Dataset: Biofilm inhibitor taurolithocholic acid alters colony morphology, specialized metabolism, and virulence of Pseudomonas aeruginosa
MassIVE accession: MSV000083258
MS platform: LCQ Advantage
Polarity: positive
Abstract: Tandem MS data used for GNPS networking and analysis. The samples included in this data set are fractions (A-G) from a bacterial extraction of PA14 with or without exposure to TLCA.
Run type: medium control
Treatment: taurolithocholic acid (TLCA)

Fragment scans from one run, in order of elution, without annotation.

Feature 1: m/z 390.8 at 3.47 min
278.6; 10000 / 260.6; 1705 / 259.9; 1859 / 166.7; 5801 / 162.9; 468 / 148.9; 9658 / 112.6; 538

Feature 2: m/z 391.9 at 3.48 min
278.6; 10000 / 260.3; 6099 / 180.8; 468 / 166.6; 3135 / 148.9; 6890

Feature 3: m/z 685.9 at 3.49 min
685.8; 1364 / 462.5; 845 / 461.5; 589 / 446.9; 402 / 444.7; 534 / 430.8; 6947 / 429.8; 10000 / 428.8; 9916 / 372.6; 715 / 360.5; 1227 /
359.6; 761 / 358.5; 2656 / 356.8; 513 / 355.8; 741 / 354.8; 1120 / 300.7; 431

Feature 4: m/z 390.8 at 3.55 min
278.7; 7261 / 260.4; 2018 / 166.7; 5503 / 148.9; 10000

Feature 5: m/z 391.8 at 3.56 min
278.7; 10000 / 260.5; 6328 / 259.6; 1099 / 258.6; 498 / 166.7; 3909 / 148.9; 7764 / 112.6; 735

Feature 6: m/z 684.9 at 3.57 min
684.8; 464 / 683.1; 566 / 461.6; 493 / 460.5; 552 / 429.8; 4867 / 428.8; 10000 / 373.7; 454 / 372.7; 407 / 359.5; 882 / 358.5; 2103 /
357.4; 452 / 355.6; 415 / 354.8; 1356

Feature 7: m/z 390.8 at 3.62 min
278.6; 9160 / 260.3; 2238 / 166.6; 5229 / 148.9; 10000 / 112.4; 464

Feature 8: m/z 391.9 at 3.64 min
278.7; 10000 / 278.0; 556 / 260.3; 7153 / 166.7; 2969 / 148.9; 8354 / 112.6; 565

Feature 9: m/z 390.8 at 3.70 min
278.6; 8564 / 260.3; 2218 / 166.6; 5449 / 148.9; 10000 / 112.5; 623

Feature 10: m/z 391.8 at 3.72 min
278.6; 10000 / 260.4; 4482 / 166.6; 2854 / 148.8; 6021

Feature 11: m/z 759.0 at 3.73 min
758.8; 826 / 740.7; 689 / 503.8; 3724 / 502.7; 9013 / 429.7; 2586 / 428.8; 3741 / 414.7; 550 / 359.5; 414 / 358.5; 1114 / 357.9; 557 /
355.0; 469 / 312.4; 557 / 299.5; 4294 / 298.5; 10000 / 297.6; 1384 / 281.9; 589 / 280.7; 628 / 266.9; 720

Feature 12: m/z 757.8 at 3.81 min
518.4; 416 / 502.7; 8447 / 460.6; 538 / 446.1; 564 / 428.8; 4236 / 414.6; 608 / 386.4; 559 / 358.3; 2512 / 356.4; 570 / 354.7; 1036 /
344.4; 734 / 342.5; 427 / 312.5; 572 / 298.5; 10000 / 297.8; 1261 / 284.3; 894 / 282.4; 677 / 266.7; 1876 / 238.4; 1002

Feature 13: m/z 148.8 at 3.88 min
148.8; 10000 / 146.6; 123 / 134.5; 540 / 131.8; 108 / 130.7; 856 / 129.7; 402 / 118.9; 225 / 116.2; 295 / 107.0; 145 / 86.0; 216

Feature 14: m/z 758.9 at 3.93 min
740.6; 963 / 503.7; 1661 / 502.7; 9234 / 429.7; 1205 / 428.7; 3820 / 414.5; 508 / 359.4; 465 / 358.4; 1594 / 355.8; 481 / 354.6; 742 /
312.7; 633 / 299.6; 2130 / 298.5; 10000 / 297.4; 478 / 282.7; 592 / 281.1; 593 / 266.8; 927

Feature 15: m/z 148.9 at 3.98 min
148.8; 10000 / 146.6; 364 / 134.6; 231 / 132.6; 731 / 130.6; 560 / 129.8; 107 / 120.8; 324 / 116.7; 277 / 115.5; 264 / 108.0; 158 /
104.8; 298 / 100.9; 282 / 100.2; 348 / 85.8; 284 / 72.7; 271

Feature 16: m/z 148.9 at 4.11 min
148.8; 10000 / 138.6; 145 / 134.2; 277 / 130.8; 634 / 129.3; 229 / 122.1; 188 / 120.5; 220 / 119.5; 285 / 116.6; 750 / 107.8; 102 /
106.9; 228 / 105.0; 244 / 100.8; 458 / 100.2; 204 / 92.6; 120 / 91.0; 94 / 86.4; 416 / 85.4; 448 / 84.7; 147 / 72.8; 357

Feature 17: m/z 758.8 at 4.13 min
740.4; 1184 / 503.7; 1784 / 502.7; 8252 / 502.0; 484 / 429.9; 835 / 428.8; 4114 / 358.5; 1067 / 357.1; 423 / 354.8; 538 / 312.6; 765 /
299.5; 1064 / 298.5; 10000 / 280.8; 540 / 266.8; 755

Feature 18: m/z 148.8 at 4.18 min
148.8; 10000 / 134.3; 146 / 130.6; 648 / 128.9; 132 / 120.8; 101 / 116.4; 168 / 106.9; 56 / 85.8; 226 / 72.5; 161 / 68.9; 114

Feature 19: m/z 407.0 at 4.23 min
407.1; 5414 / 389.4; 1241 / 388.5; 9179 / 379.4; 3253 / 377.4; 7669 / 371.6; 4752 / 371.0; 2950 / 362.7; 1755 / 359.9; 5952 / 351.4; 3005 /
346.7; 6790 / 330.9; 5903 / 329.8; 2807 / 321.3; 2836 / 320.5; 7959 / 307.0; 2297 / 302.5; 2679 / 294.8; 3271 / 293.7; 10000 / 288.4; 1087 /
278.6; 6907 / 277.6; 1090 / 275.6; 1597 / 260.3; 9228 / 258.4; 2624 / 245.8; 9669 / 201.5; 1746 / 188.1; 6500 / 166.4; 3776 / 164.8; 2221 /
148.9; 9497

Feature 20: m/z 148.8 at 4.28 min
148.9; 10000 / 130.7; 640 / 129.7; 162 / 121.6; 298 / 119.6; 119 / 116.5; 401 / 107.1; 101 / 101.9; 246 / 100.5; 400 / 85.8; 164

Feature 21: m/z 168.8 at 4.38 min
168.7; 6548 / 150.6; 9365 / 149.2; 851 / 140.8; 859 / 136.7; 703 / 122.9; 1410 / 108.8; 10000

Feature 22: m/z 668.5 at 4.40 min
668.8; 5355 / 659.2; 10000 / 653.6; 820 / 606.7; 2144 / 595.0; 1504 / 537.2; 2224 / 490.8; 4052

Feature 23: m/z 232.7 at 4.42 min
232.9; 1458 / 214.5; 10000 / 196.8; 905

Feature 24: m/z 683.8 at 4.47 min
460.2; 412 / 428.7; 10000 / 372.6; 423 / 358.4; 4456 / 354.8; 1054

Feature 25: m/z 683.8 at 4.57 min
683.8; 752 / 428.7; 10000 / 358.4; 3757 / 354.7; 1140

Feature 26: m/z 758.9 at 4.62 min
740.5; 1247 / 503.8; 1835 / 502.6; 9221 / 429.7; 640 / 428.7; 3888 / 414.8; 448 / 359.2; 414 / 358.5; 2586 / 354.8; 1293 / 312.4; 910 /
299.5; 1154 / 298.5; 10000 / 282.6; 408 / 280.8; 603

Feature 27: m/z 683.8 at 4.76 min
683.9; 449 / 428.7; 10000 / 358.6; 2478 / 357.8; 1013 / 354.7; 552 / 298.8; 443 / 284.7; 496

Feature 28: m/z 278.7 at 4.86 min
278.9; 3745 / 261.8; 2019 / 260.7; 4473 / 248.3; 1217 / 246.3; 556 / 242.8; 808 / 233.6; 635 / 224.5; 488 / 204.6; 10000 / 203.5; 615 /
193.8; 716 / 179.8; 426 / 178.7; 536 / 172.6; 495 / 166.5; 7695 / 148.7; 3154 / 141.5; 447

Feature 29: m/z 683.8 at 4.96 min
683.7; 1301 / 428.7; 10000 / 358.5; 2391 / 354.8; 1401 / 268.7; 1119

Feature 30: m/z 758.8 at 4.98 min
740.8; 725 / 740.1; 619 / 503.7; 858 / 502.7; 7546 / 428.7; 3569 / 372.6; 540 / 359.6; 615 / 358.5; 1898 / 312.7; 503 / 299.5; 1328 /
298.5; 10000 / 280.7; 655 / 266.8; 869

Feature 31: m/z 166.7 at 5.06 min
166.7; 10000 / 164.4; 501 / 149.8; 188 / 148.8; 2854 / 138.8; 799 / 133.7; 315 / 122.9; 511 / 120.8; 1699 / 119.8; 1593 / 109.0; 257

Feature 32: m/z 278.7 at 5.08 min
278.7; 2196 / 264.5; 1919 / 260.4; 1337 / 242.9; 2349 / 204.6; 10000 / 202.3; 693 / 196.9; 435 / 194.7; 490 / 180.9; 1044 / 166.6; 3579 /
162.6; 675 / 148.7; 3992 / 124.7; 400 / 123.0; 638

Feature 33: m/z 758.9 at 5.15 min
740.5; 818 / 503.7; 2033 / 502.7; 8586 / 429.8; 1320 / 428.7; 4092 / 359.6; 623 / 358.5; 2303 / 354.7; 816 / 344.4; 459 / 312.6; 633 /
299.4; 1760 / 298.5; 10000 / 297.7; 994 / 282.2; 701 / 280.9; 683 / 266.5; 658

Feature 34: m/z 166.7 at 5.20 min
166.8; 10000 / 164.8; 506 / 149.8; 670 / 148.8; 4800 / 147.7; 318 / 138.8; 605 / 138.1; 389 / 122.8; 249 / 120.8; 1706 / 119.8; 2787 /
83.7; 385

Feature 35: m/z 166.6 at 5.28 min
166.8; 10000 / 165.1; 525 / 149.7; 417 / 148.6; 4330 / 138.9; 1557 / 134.9; 195 / 122.9; 208 / 120.8; 1662 / 119.8; 2845 / 72.7; 410

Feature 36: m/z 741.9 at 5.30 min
742.3; 9496 / 724.3; 1591 / 670.0; 1992 / 600.4; 4488 / 581.7; 5709 / 578.8; 3119 / 567.9; 4695 / 543.1; 10000 / 531.5; 4963 / 519.1; 3691 /
440.1; 6039 / 409.6; 4056

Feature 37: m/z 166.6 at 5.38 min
166.9; 10000 / 164.9; 663 / 149.6; 899 / 148.7; 4036 / 130.8; 251 / 120.7; 1258 / 119.8; 3333 / 112.9; 215 / 108.9; 241 / 106.9; 394 /
104.8; 470

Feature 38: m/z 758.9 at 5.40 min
740.7; 1204 / 503.7; 2038 / 502.7; 8169 / 429.9; 1096 / 428.7; 5097 / 414.7; 722 / 359.4; 736 / 358.3; 1956 / 354.7; 1033 / 299.5; 2199 /
298.4; 10000 / 282.5; 648 / 266.8; 459

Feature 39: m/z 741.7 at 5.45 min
742.1; 10000 / 725.2; 5411 / 723.8; 6677 / 714.1; 3884 / 698.1; 2771 / 696.9; 840 / 683.7; 1311 / 610.3; 2877 / 566.5; 8037

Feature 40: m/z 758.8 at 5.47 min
740.5; 1345 / 503.7; 1038 / 502.7; 9627 / 429.8; 1075 / 428.7; 4718 / 415.7; 485 / 358.4; 1454 / 354.8; 894 / 312.6; 449 / 299.5; 1007 /
298.5; 10000 / 297.6; 1014 / 282.4; 692 / 280.9; 749 / 266.8; 571
